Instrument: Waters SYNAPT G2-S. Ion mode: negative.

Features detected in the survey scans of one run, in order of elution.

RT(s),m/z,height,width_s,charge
647,493.329,6.4e2,5,-
647,773.584,5.9e2,27,-
647,888.499,5.5e2,8,-
647,774.416,5.2e2,18,-
647,885.448,4.8e2,10,-
648,642.360,1.4e3,5,-
648,909.492,8.3e2,26,-
648,919.437,7.6e2,23,-
648,502.288,7.2e2,22,-
648,869.547,7.0e2,18,-
648,895.529,6.9e2,14,-
648,840.538,5.3e2,13,-
648,818.563,5.3e2,10,-
648,421.270,5.0e2,9,-
648,887.401,4.9e2,10,-
648,858.467,4.3e2,8,-
650,876.470,9.4e2,8,-
650,792.535,7.5e2,11,-
650,707.394,6.1e2,19,-
650,864.559,5.4e2,10,-
650,664.381,5.4e2,17,-
651,474.253,1.7e3,5,-
651,917.520,9.5e2,16,-
651,857.605,9.2e2,83,-
651,844.491,8.7e2,13,-
651,789.493,7.2e2,9,-
651,851.487,6.9e2,19,-
651,865.429,6.6e2,24,-
652,541.268,2.6e3,11,1
652,283.110,1.9e3,9,-
652,474.314,1.7e3,7,1
652,474.336,1.6e3,8,-
652,474.216,1.1e3,8,-
652,462.324,9.4e2,19,1
652,474.109,7.2e2,9,-
652,719.542,6.8e2,7,-
652,765.538,6.6e2,7,-
653,548.296,2.3e3,4,-
653,441.219,1.6e3,11,1
653,809.510,1.1e3,59,-
653,474.201,9.8e2,6,-
653,443.233,7.0e2,12,-
653,850.519,4.9e2,14,-
654,744.406,1.5e3,33,1
654,474.141,7.8e2,11,-
654,984.456,7.7e2,25,-
654,784.519,6.9e2,8,-
654,858.616,5.9e2,18,-
654,474.048,5.7e2,7,-
654,897.509,5.5e2,8,-
654,750.579,5.4e2,13,-
654,652.381,5.0e2,11,-
654,613.198,4.7e2,5,-
655,474.129,9.8e2,11,-
655,474.149,7.9e2,15,-
655,790.502,6.2e2,8,-
656,473.248,1.3e3,12,-
656,891.487,1.3e3,19,-
656,777.559,1.2e3,11,-
656,789.519,9.6e2,4,-
656,474.239,8.6e2,10,-
656,844.520,7.9e2,20,-
656,885.617,7.6e2,12,-
656,887.430,6.4e2,18,-
656,788.536,6.3e2,13,-
656,474.001,6.2e2,8,-
657,876.522,9.6e2,23,-
657,474.379,8.9e2,11,-
657,880.492,8.3e2,8,-
657,474.327,8.1e2,12,-
657,834.611,7.9e2,35,-
657,612.349,7.4e2,4,-
658,474.317,1.3e3,8,-
658,333.246,1.2e3,40,-
658,820.501,1.1e3,43,-
658,636.348,8.8e2,33,-
658,474.172,8.1e2,13,-
658,746.562,6.5e2,44,-
658,878.581,6.2e2,7,-
658,900.487,4.9e2,9,-
658,832.462,4.2e2,20,-
659,788.515,1.4e3,27,-
659,489.259,7.6e2,21,-
659,891.460,7.1e2,8,-
659,671.463,5.8e2,7,-
659,917.547,4.8e2,15,-
659,799.429,4.3e2,8,-
661,381.337,2.6e3,12,1
661,506.323,1.6e3,6,-
661,832.505,1.3e3,67,-
661,899.515,1.0e3,9,1
661,935.525,7.1e2,17,-
661,964.517,4.8e2,12,-
661,917.427,4.6e2,7,-
662,777.548,1.5e3,11,-
662,564.329,9.6e2,13,-
662,934.541,8.9e2,9,-
662,821.430,5.6e2,7,-
662,702.398,5.4e2,9,-
663,869.539,1.0e3,6,-
